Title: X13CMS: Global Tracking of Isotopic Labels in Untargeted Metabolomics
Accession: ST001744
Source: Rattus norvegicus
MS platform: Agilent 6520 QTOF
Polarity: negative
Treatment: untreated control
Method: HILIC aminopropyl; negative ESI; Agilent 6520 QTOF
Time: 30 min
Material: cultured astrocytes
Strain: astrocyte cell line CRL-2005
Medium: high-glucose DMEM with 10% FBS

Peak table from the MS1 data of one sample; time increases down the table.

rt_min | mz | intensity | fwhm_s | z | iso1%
22.61 | 582.499 | 5.6e3 | 44 | - | -
22.61 | 350.096 | 4.6e3 | 99 | - | -
22.61 | 656.434 | 3.8e3 | 40 | - | -
22.61 | 598.476 | 3.7e3 | 35 | - | -
22.61 | 714.393 | 2.5e3 | 39 | - | -
22.63 | 448.611 | 5.8e3 | 43 | - | -
22.63 | 390.653 | 4.2e3 | 39 | - | -
22.63 | 366.071 | 3.1e3 | 36 | 1 | 25
22.64 | 166.859 | 1.1e4 | 58 | - | -
22.64 | 508.567 | 7.1e3 | 50 | - | -
22.64 | 374.679 | 6.4e3 | 49 | - | -
22.64 | 510.564 | 5.7e3 | 49 | - | -
22.64 | 87.973 | 4.0e3 | 74 | - | -
22.66 | 130.086 | 5.3e3 | 41 | - | -
22.67 | 314.724 | 7.7e3 | 41 | - | -
22.67 | 450.608 | 6.6e3 | 43 | - | -
22.67 | 332.694 | 5.5e3 | 29 | - | -
22.67 | 170.854 | 4.9e3 | 54 | - | -
22.67 | 320.715 | 4.8e3 | 41 | - | -
22.69 | 240.791 | 5.2e3 | 44 | - | -
22.69 | 72.944 | 3.9e3 | 79 | - | -
22.69 | 372.681 | 3.1e3 | 49 | - | -
22.70 | 258.763 | 5.0e3 | 35 | - | -
22.70 | 392.650 | 4.0e3 | 36 | - | -
22.70 | 89.970 | 2.8e3 | 69 | - | -
22.70 | 660.428 | 2.8e3 | 40 | - | -
22.70 | 528.537 | 2.7e3 | 36 | - | -
22.72 | 186.827 | 4.8e3 | 42 | - | -
22.72 | 256.766 | 3.6e3 | 34 | - | -
22.72 | 600.472 | 3.4e3 | 38 | - | -
22.72 | 596.483 | 2.7e3 | 22 | - | -
22.73 | 134.942 | 4.2e3 | 55 | - | -
22.75 | 522.546 | 4.6e3 | 39 | - | -
22.75 | 466.583 | 3.9e3 | 37 | - | -
22.77 | 334.692 | 4.8e3 | 29 | - | -
22.77 | 658.429 | 3.7e3 | 42 | - | -
22.77 | 464.587 | 3.7e3 | 29 | - | -
22.77 | 330.699 | 2.9e3 | 32 | - | -
22.77 | 394.647 | 2.5e3 | 36 | - | -
22.77 | 160.061 | 2.4e3 | 13 | - | -
22.78 | 242.789 | 7.5e3 | 48 | - | -
22.78 | 526.538 | 4.5e3 | 39 | - | -
22.78 | 540.517 | 3.4e3 | 22 | - | -
22.78 | 223.048 | 2.5e3 | 8 | - | -
22.80 | 318.718 | 1.1e4 | 44 | - | -
22.81 | 208.933 | 9.0e3 | 122 | 1 | 14
22.81 | 140.975 | 5.1e3 | 65 | - | -
22.81 | 260.760 | 3.5e3 | 32 | - | -
22.81 | 172.957 | 3.3e3 | 66 | - | -
22.83 | 184.830 | 1.1e4 | 41 | - | -
22.83 | 182.833 | 1.0e4 | 41 | - | -
22.83 | 468.580 | 2.8e3 | 31 | - | -
22.83 | 542.513 | 2.4e3 | 34 | - | -
22.83 | 446.614 | 2.3e3 | 36 | - | -
22.84 | 452.606 | 4.4e3 | 40 | - | -
22.84 | 785.238 | 3.4e3 | 57 | - | -
22.84 | 192.035 | 2.3e3 | 62 | - | -
22.86 | 128.035 | 6.8e3 | 27 | - | -
22.86 | 602.470 | 2.4e3 | 33 | - | -
22.88 | 783.238 | 7.4e3 | 58 | - | -
22.89 | 362.099 | 6.5e3 | 5 | - | -
22.94 | 87.009 | 1.2e4 | 8 | - | -
22.97 | 313.049 | 9.2e3 | 9 | - | -
22.97 | 258.995 | 9.0e3 | 5 | - | -
22.97 | 274.968 | 6.7e3 | 4 | - | -
23.00 | 253.029 | 5.1e3 | 6 | - | -
23.02 | 269.085 | 1.1e4 | 18 | - | -
23.02 | 266.074 | 6.6e3 | 21 | - | -
23.02 | 275.106 | 4.6e3 | 19 | - | -
23.05 | 134.942 | 4.4e3 | 22 | - | -
23.06 | 142.020 | 1.1e4 | 27 | - | -
23.06 | 320.995 | 4.8e3 | 24 | - | -
23.06 | 336.973 | 4.3e3 | 14 | - | -
23.06 | 305.016 | 3.2e3 | 19 | - | -
23.06 | 380.918 | 2.3e3 | 18 | - | -
23.08 | 315.109 | 5.0e3 | 15 | - | -
23.08 | 385.164 | 2.9e3 | 25 | - | -
23.08 | 300.110 | 2.6e3 | 22 | - | -
23.09 | 223.019 | 1.0e4 | 22 | - | -
23.11 | 118.967 | 1.0e4 | 24 | - | -
23.11 | 99.006 | 4.4e3 | 26 | - | -
23.13 | 132.946 | 1.0e4 | 24 | - | -
23.13 | 145.061 | 3.9e3 | 72 | - | -
23.14 | 238.995 | 7.4e3 | 21 | - | -
23.14 | 215.040 | 3.9e3 | 13 | - | -
23.14 | 291.006 | 3.4e3 | 27 | - | -
23.14 | 129.011 | 2.7e3 | 5 | - | -
23.16 | 158.988 | 7.1e3 | 34 | - | -
23.16 | 285.114 | 6.8e3 | 26 | - | -
23.16 | 155.000 | 5.6e3 | 53 | - | -
23.16 | 404.954 | 3.0e3 | 19 | - | -
23.17 | 209.002 | 7.4e3 | 32 | - | -
23.17 | 263.133 | 2.3e3 | 13 | - | -
23.19 | 322.957 | 5.0e3 | 33 | - | -
23.19 | 388.978 | 2.6e3 | 22 | - | -
23.19 | 114.981 | 2.3e3 | 13 | - | -
23.20 | 306.982 | 6.3e3 | 29 | - | -
23.20 | 255.105 | 5.9e3 | 24 | - | -
23.20 | 128.003 | 4.7e3 | 23 | - | -
23.20 | 282.936 | 2.6e3 | 12 | - | -
23.22 | 268.919 | 2.7e3 | 17 | - | -
23.22 | 339.066 | 2.6e3 | 28 | - | -
23.25 | 224.981 | 6.1e3 | 34 | - | -
23.25 | 338.928 | 2.3e3 | 6 | - | -
23.27 | 390.943 | 3.3e3 | 22 | - | -
23.27 | 211.072 | 2.6e3 | 17 | - | -
23.28 | 174.105 | 7.8e3 | 50 | - | -
23.28 | 231.062 | 7.3e3 | 38 | - | -
23.28 | 233.058 | 2.5e3 | 37 | - | -
23.28 | 276.987 | 2.4e3 | 17 | - | -
23.30 | 131.082 | 7.1e3 | 50 | - | -
23.30 | 292.965 | 5.0e3 | 38 | - | -
23.30 | 374.968 | 2.8e3 | 31 | - | -
23.31 | 284.900 | 2.5e3 | 17 | - | -
23.31 | 366.899 | 2.3e3 | 10 | - | -
23.31 | 330.993 | 2.3e3 | 32 | - | -
23.33 | 119.034 | 4.5e3 | 50 | - | -
23.33 | 249.032 | 3.5e3 | 43 | - | -
23.33 | 406.916 | 2.3e3 | 21 | - | -
23.34 | 315.021 | 2.6e3 | 28 | - | -
23.34 | 240.959 | 2.5e3 | 26 | - | -
23.36 | 324.919 | 2.3e3 | 13 | - | -
23.38 | 155.063 | 2.9e3 | 64 | - | -
23.38 | 276.989 | 2.7e3 | 32 | - | -
23.39 | 247.036 | 6.6e3 | 45 | - | -
23.39 | 212.015 | 2.5e3 | 4 | - | -
23.39 | 186.035 | 2.3e3 | 60 | - | -
23.41 | 308.940 | 4.4e3 | 40 | - | -
23.42 | 104.953 | 1.1e4 | 70 | - | -
23.44 | 120.927 | 6.0e3 | 70 | - | -
23.45 | 194.987 | 5.7e3 | 52 | - | -
23.45 | 270.889 | 2.6e3 | 13 | - | -
23.45 | 360.950 | 2.3e3 | 37 | - | -
23.47 | 236.089 | 2.8e3 | 26 | - | -
23.47 | 211.069 | 2.3e3 | 31 | - | -
23.49 | 326.122 | 9.9e3 | 38 | 1 | 21
23.50 | 309.077 | 3.0e3 | 63 | - | -
23.50 | 143.978 | 2.5e3 | 50 | - | -
23.50 | 394.108 | 2.4e3 | 32 | - | -
23.50 | 392.903 | 2.4e3 | 35 | - | -
23.52 | 144.973 | 5.0e3 | 57 | - | -
23.52 | 376.926 | 3.0e3 | 38 | - | -
23.53 | 222.048 | 6.2e3 | 71 | - | -
23.53 | 137.035 | 5.1e3 | 54 | - | -
23.53 | 325.050 | 5.0e3 | 60 | - | -
23.53 | 352.878 | 2.3e3 | 10 | - | -
23.58 | 210.960 | 5.3e3 | 51 | - | -
23.58 | 310.897 | 2.6e3 | 14 | - | -
23.59 | 84.991 | 4.9e3 | 73 | - | -
23.59 | 410.082 | 2.8e3 | 37 | - | -
23.63 | 262.973 | 3.5e3 | 59 | - | -
23.63 | 225.060 | 2.7e3 | 82 | - | -
23.64 | 278.947 | 5.9e3 | 51 | - | -
23.64 | 409.011 | 3.0e3 | 53 | - | -
23.64 | 354.849 | 2.6e3 | 6 | - | -
23.64 | 268.910 | 2.3e3 | 7 | - | -
23.67 | 362.909 | 3.8e3 | 51 | - | -
23.67 | 341.024 | 3.2e3 | 60 | - | -
23.69 | 338.873 | 3.3e3 | 10 | - | -
23.69 | 238.022 | 2.6e3 | 68 | - | -
23.70 | 378.887 | 2.9e3 | 20 | - | -
23.70 | 393.037 | 2.8e3 | 59 | - | -
23.70 | 346.934 | 2.5e3 | 46 | - | -
23.72 | 294.922 | 5.5e3 | 47 | - | -
23.74 | 254.905 | 5.0e3 | 54 | - | -
23.74 | 114.987 | 2.3e3 | 62 | - | -
23.74 | 446.870 | 2.3e3 | 31 | - | -
23.75 | 100.964 | 2.7e3 | 68 | - | -
23.78 | 336.881 | 2.8e3 | 18 | - | -
23.78 | 238.931 | 2.6e3 | 58 | - | -
23.80 | 364.874 | 4.5e3 | 15 | - | -
23.81 | 185.075 | 2.3e3 | 91 | - | -
23.83 | 270.880 | 4.8e3 | 51 | - | -
23.83 | 301.235 | 2.7e3 | 90 | - | -
23.83 | 224.985 | 2.3e3 | 4 | - | -
23.84 | 270.878 | 4.5e3 | 10 | - | -
23.89 | 189.039 | 7.7e3 | 41 | - | -
23.89 | 252.913 | 3.9e3 | 38 | - | -
23.91 | 354.843 | 2.8e3 | 35 | - | -
23.95 | 130.958 | 7.6e3 | 51 | - | -
23.97 | 432.857 | 3.9e3 | 38 | - | -
23.97 | 236.938 | 3.0e3 | 50 | - | -
23.99 | 212.921 | 4.1e3 | 45 | - | -
23.99 | 338.867 | 4.1e3 | 32 | - | -
24.00 | 348.894 | 8.3e3 | 39 | - | -
24.00 | 332.919 | 5.3e3 | 41 | - | -
24.00 | 282.907 | 2.6e3 | 24 | - | -
24.00 | 322.893 | 2.6e3 | 51 | - | -
24.02 | 180.972 | 1.0e4 | 49 | - | -
24.02 | 364.869 | 6.6e3 | 32 | - | -
24.02 | 416.880 | 3.1e3 | 24 | - | -
24.03 | 196.946 | 1.2e4 | 44 | - | -
24.03 | 380.849 | 2.6e3 | 27 | - | -
24.06 | 320.899 | 3.3e3 | 43 | - | -
24.06 | 500.843 | 3.1e3 | 42 | - | -
24.06 | 448.834 | 2.7e3 | 29 | - | -
24.06 | 282.905 | 2.3e3 | 20 | - | -
24.08 | 296.883 | 5.3e3 | 39 | - | -
24.08 | 287.092 | 2.6e3 | 19 | - | -
24.08 | 404.863 | 2.4e3 | 42 | - | -
24.09 | 336.873 | 3.5e3 | 14 | - | -
24.13 | 362.083 | 5.2e3 | 29 | - | -
24.14 | 302.062 | 1.2e4 | 18 | 1 | 14
24.14 | 370.049 | 4.6e3 | 17 | - | -
24.14 | 354.076 | 3.0e3 | 17 | - | -
24.14 | 516.821 | 2.9e3 | 41 | - | -
24.16 | 91.004 | 4.3e3 | 37 | - | -
24.16 | 256.079 | 2.4e3 | 27 | - | -
24.19 | 307.148 | 1.2e4 | 79 | - | -
24.19 | 248.959 | 8.2e3 | 45 | - | -
24.19 | 391.108 | 2.8e3 | 43 | - | -
24.19 | 375.135 | 2.6e3 | 42 | - | -
24.20 | 116.071 | 4.5e3 | 84 | - | -
24.22 | 346.108 | 4.5e3 | 29 | 1 | 24
24.24 | 103.039 | 9.6e3 | 19 | - | -
24.25 | 188.091 | 4.9e3 | 35 | - | -
24.27 | 369.124 | 2.6e3 | 19 | - | -
24.28 | 447.905 | 3.0e3 | 10 | - | -
24.28 | 331.994 | 2.7e3 | 8 | - | -
24.30 | 363.944 | 6.0e3 | 12 | - | -
24.30 | 347.969 | 5.6e3 | 11 | - | -
24.30 | 233.977 | 4.4e3 | 21 | - | -
24.30 | 431.930 | 3.9e3 | 10 | - | -
24.30 | 317.938 | 3.1e3 | 10 | - | -
24.30 | 415.953 | 2.4e3 | 12 | - | -
24.31 | 264.007 | 6.9e3 | 13 | - | -
24.31 | 279.982 | 6.5e3 | 13 | - | -
24.31 | 430.069 | 2.7e3 | 19 | - | -
24.31 | 379.920 | 2.3e3 | 8 | - | -
24.33 | 445.945 | 2.3e3 | 13 | - | -
24.35 | 431.003 | 3.9e3 | 15 | - | -
24.35 | 295.957 | 3.3e3 | 13 | - | -
24.36 | 213.996 | 4.4e3 | 22 | - | -
24.36 | 378.994 | 4.1e3 | 19 | - | -
24.36 | 377.962 | 3.3e3 | 14 | - | -
24.36 | 218.003 | 2.8e3 | 25 | - | -
24.36 | 292.965 | 2.7e3 | 13 | - | -
24.36 | 429.146 | 2.3e3 | 32 | - | -
24.38 | 144.974 | 4.1e3 | 21 | - | -
24.38 | 446.977 | 3.9e3 | 13 | - | -
24.38 | 361.983 | 3.0e3 | 19 | - | -
24.39 | 213.000 | 4.1e3 | 29 | - | -
24.41 | 203.964 | 3.9e3 | 39 | - | -
24.41 | 322.956 | 2.6e3 | 22 | - | -
24.42 | 363.018 | 5.9e3 | 29 | - | -
24.42 | 293.998 | 5.0e3 | 32 | - | -
24.44 | 347.044 | 5.0e3 | 29 | - | -
24.44 | 530.013 | 2.8e3 | 13 | - | -
24.45 | 187.990 | 5.7e3 | 38 | - | -
24.45 | 368.963 | 2.5e3 | 32 | - | -
24.47 | 278.024 | 4.2e3 | 35 | - | -
24.47 | 391.976 | 3.9e3 | 35 | - | -
24.47 | 256.021 | 3.8e3 | 38 | - | -
24.49 | 376.000 | 3.8e3 | 34 | - | -
24.49 | 514.040 | 2.9e3 | 31 | - | -
24.50 | 263.999 | 2.7e3 | 8 | - | -
24.52 | 201.966 | 8.9e3 | 38 | - | -
24.52 | 302.144 | 4.1e3 | 32 | - | -
24.52 | 519.984 | 2.8e3 | 20 | - | -
24.52 | 473.978 | 2.8e3 | 38 | - | -
24.52 | 557.008 | 2.7e3 | 9 | - | -
24.53 | 297.031 | 7.2e3 | 26 | - | -
24.53 | 305.082 | 3.5e3 | 34 | - | -
24.53 | 530.019 | 3.0e3 | 22 | - | -
24.53 | 321.053 | 2.4e3 | 24 | - | -
24.53 | 431.080 | 2.3e3 | 22 | - | -
24.55 | 150.016 | 8.0e3 | 42 | - | -
24.55 | 460.996 | 4.4e3 | 25 | - | -
24.55 | 544.028 | 3.7e3 | 20 | - | -
24.55 | 780.042 | 2.5e3 | 10 | - | -
24.55 | 332.986 | 2.4e3 | 36 | - | -
24.55 | 468.035 | 2.3e3 | 30 | - | -
24.55 | 464.023 | 2.3e3 | 29 | - | -
24.55 | 458.171 | 2.3e3 | 36 | - | -
24.57 | 613.050 | 5.8e3 | 21 | - | -
24.57 | 445.019 | 3.7e3 | 28 | - | -
24.57 | 301.040 | 2.5e3 | 32 | - | -
24.57 | 474.145 | 2.3e3 | 18 | - | -
24.58 | 764.072 | 2.8e3 | 16 | - | -
24.58 | 490.981 | 2.5e3 | 29 | - | -
24.58 | 626.029 | 2.3e3 | 8 | - | -
24.60 | 224.021 | 5.3e3 | 41 | - | -
24.60 | 354.120 | 5.1e3 | 25 | - | -
24.60 | 165.991 | 4.9e3 | 38 | - | -
24.60 | 323.987 | 4.4e3 | 33 | - | -
24.60 | 144.065 | 4.2e3 | 32 | - | -
24.60 | 352.986 | 3.8e3 | 24 | - | -
24.60 | 324.126 | 3.5e3 | 38 | - | -
24.60 | 341.110 | 2.7e3 | 26 | - | -
24.60 | 629.022 | 2.5e3 | 17 | - | -
24.60 | 463.020 | 2.3e3 | 15 | - | -
24.61 | 462.027 | 9.5e3 | 22 | - | -
24.61 | 597.076 | 5.2e3 | 21 | - | -
24.63 | 430.080 | 9.4e3 | 22 | - | -
24.63 | 240.047 | 9.1e3 | 37 | - | -
24.63 | 336.969 | 3.9e3 | 16 | - | -
24.63 | 310.094 | 3.4e3 | 59 | - | -
24.63 | 503.992 | 3.0e3 | 13 | - | -
24.63 | 484.008 | 2.5e3 | 18 | - | -
24.63 | 572.984 | 2.3e3 | 22 | - | -
24.63 | 581.102 | 2.3e3 | 20 | - | -
24.64 | 377.033 | 7.5e3 | 25 | - | -
24.64 | 228.005 | 6.9e3 | 32 | - | -
24.64 | 317.013 | 4.6e3 | 29 | - | -
24.64 | 314.116 | 4.2e3 | 30 | - | -
24.64 | 528.055 | 3.6e3 | 22 | - | -
24.64 | 557.010 | 3.2e3 | 20 | - | -
24.64 | 379.001 | 2.9e3 | 10 | - | -
24.66 | 211.041 | 9.3e3 | 33 | - | -
24.66 | 308.097 | 8.6e3 | 34 | - | -
24.66 | 459.035 | 5.0e3 | 27 | - | -
24.66 | 393.006 | 4.6e3 | 21 | - | -
24.66 | 541.036 | 2.3e3 | 26 | - | -
24.67 | 308.013 | 9.9e3 | 34 | - | -
24.69 | 361.059 | 6.0e3 | 25 | - | -
24.69 | 475.009 | 5.4e3 | 26 | - | -
24.69 | 542.998 | 2.7e3 | 27 | - | -
24.70 | 292.039 | 8.8e3 | 35 | - | -
24.70 | 227.014 | 5.3e3 | 33 | - | -
24.70 | 339.122 | 3.7e3 | 16 | - | -
24.72 | 390.015 | 6.7e3 | 35 | - | -
24.74 | 503.980 | 2.7e3 | 8 | - | -
24.75 | 374.041 | 2.8e3 | 37 | - | -
24.77 | 405.989 | 6.4e3 | 34 | - | -
24.78 | 232.019 | 3.1e3 | 38 | - | -
24.78 | 345.971 | 2.7e3 | 29 | - | -
24.80 | 472.018 | 2.6e3 | 32 | - | -
24.80 | 421.964 | 2.5e3 | 40 | - | -
24.82 | 247.993 | 4.6e3 | 38 | - | -
24.82 | 329.994 | 2.5e3 | 38 | - | -
24.83 | 144.975 | 2.8e3 | 52 | - | -
24.83 | 187.000 | 2.3e3 | 46 | - | -
24.86 | 487.995 | 3.9e3 | 35 | - | -
24.88 | 683.263 | 2.3e3 | 76 | - | -
24.95 | 187.003 | 2.3e3 | 38 | - | -
25.02 | 404.959 | 3.5e3 | 49 | - | -
25.05 | 116.972 | 1.0e4 | 57 | - | -
25.05 | 255.103 | 3.5e3 | 105 | - | -
25.07 | 224.978 | 4.3e3 | 74 | - | -
25.07 | 296.951 | 2.3e3 | 12 | - | -
25.10 | 338.957 | 2.4e3 | 17 | - | -
25.11 | 291.005 | 4.1e3 | 48 | - | -
25.11 | 352.942 | 4.0e3 | 47 | - | -
25.13 | 209.002 | 5.3e3 | 83 | - | -
25.13 | 306.979 | 5.2e3 | 53 | - | -
25.13 | 434.945 | 4.8e3 | 52 | - | -
25.13 | 118.968 | 3.4e3 | 53 | - | -
25.13 | 388.980 | 2.8e3 | 53 | - | -
25.13 | 420.942 | 2.4e3 | 8 | - | -
25.13 | 104.035 | 2.3e3 | 111 | - | -
25.16 | 171.026 | 5.0e3 | 65 | - | -
25.16 | 392.934 | 2.6e3 | 52 | - | -
25.17 | 132.945 | 4.0e3 | 56 | - | -
25.19 | 278.983 | 4.8e3 | 144 | - | -
25.19 | 73.030 | 2.2e3 | 303 | - | -
25.22 | 402.997 | 6.1e3 | 76 | - | -
25.24 | 418.970 | 7.5e3 | 55 | - | -
25.24 | 376.960 | 4.0e3 | 58 | - | -
25.24 | 322.964 | 3.4e3 | 16 | - | -
25.24 | 155.060 | 2.5e3 | 40 | - | -
25.25 | 143.021 | 7.2e3 | 173 | - | -
25.25 | 254.965 | 5.9e3 | 65 | - | -
25.28 | 336.968 | 1.0e4 | 63 | - | -
25.28 | 294.959 | 4.3e3 | 58 | - | -
25.28 | 211.062 | 2.9e3 | 135 | - | -
25.28 | 516.947 | 2.5e3 | 49 | - | -
25.30 | 196.982 | 4.7e3 | 265 | - | -
25.30 | 145.060 | 2.6e3 | 37 | - | -
25.30 | 75.009 | 2.4e3 | 34 | - | -
25.30 | 281.246 | 2.3e3 | 117 | - | -
25.32 | 500.972 | 3.0e3 | 54 | - | -
25.32 | 387.024 | 2.8e3 | 98 | - | -
25.33 | 114.980 | 5.4e3 | 291 | - | -
25.33 | 360.983 | 3.3e3 | 28 | - | -
25.35 | 146.045 | 5.3e3 | 29 | - | -
25.35 | 458.956 | 2.4e3 | 36 | - | -
25.38 | 305.021 | 9.8e3 | 151 | - | -
25.39 | 166.061 | 4.2e3 | 31 | - | -
25.41 | 360.979 | 3.0e3 | 7 | - | -
25.47 | 263.009 | 2.9e3 | 49 | - | -
25.47 | 360.985 | 2.8e3 | 22 | - | -
25.49 | 155.060 | 2.4e3 | 17 | - | -
25.53 | 103.039 | 2.6e3 | 36 | - | -
25.57 | 256.085 | 2.7e3 | 133 | - | -
25.60 | 193.053 | 8.9e3 | 182 | - | -
25.60 | 271.083 | 8.4e3 | 168 | - | -
25.63 | 270.072 | 4.9e3 | 16 | - | -
25.68 | 201.031 | 4.6e3 | 8 | - | -
25.69 | 257.091 | 5.8e3 | 14 | - | -
25.72 | 225.096 | 1.1e4 | 43 | - | -
25.74 | 270.069 | 6.0e3 | 14 | - | -
25.77 | 341.048 | 2.8e3 | 61 | - | -
25.78 | 283.066 | 2.8e3 | 6 | - | -
25.80 | 395.243 | 2.6e3 | 51 | - | -
25.82 | 245.068 | 4.1e3 | 20 | - | -
25.82 | 411.161 | 3.4e3 | 46 | - | -
25.83 | 296.120 | 2.5e3 | 50 | - | -
25.83 | 273.085 | 2.4e3 | 27 | - | -
25.85 | 329.156 | 8.9e3 | 48 | - | -
25.85 | 505.053 | 3.2e3 | 54 | - | -
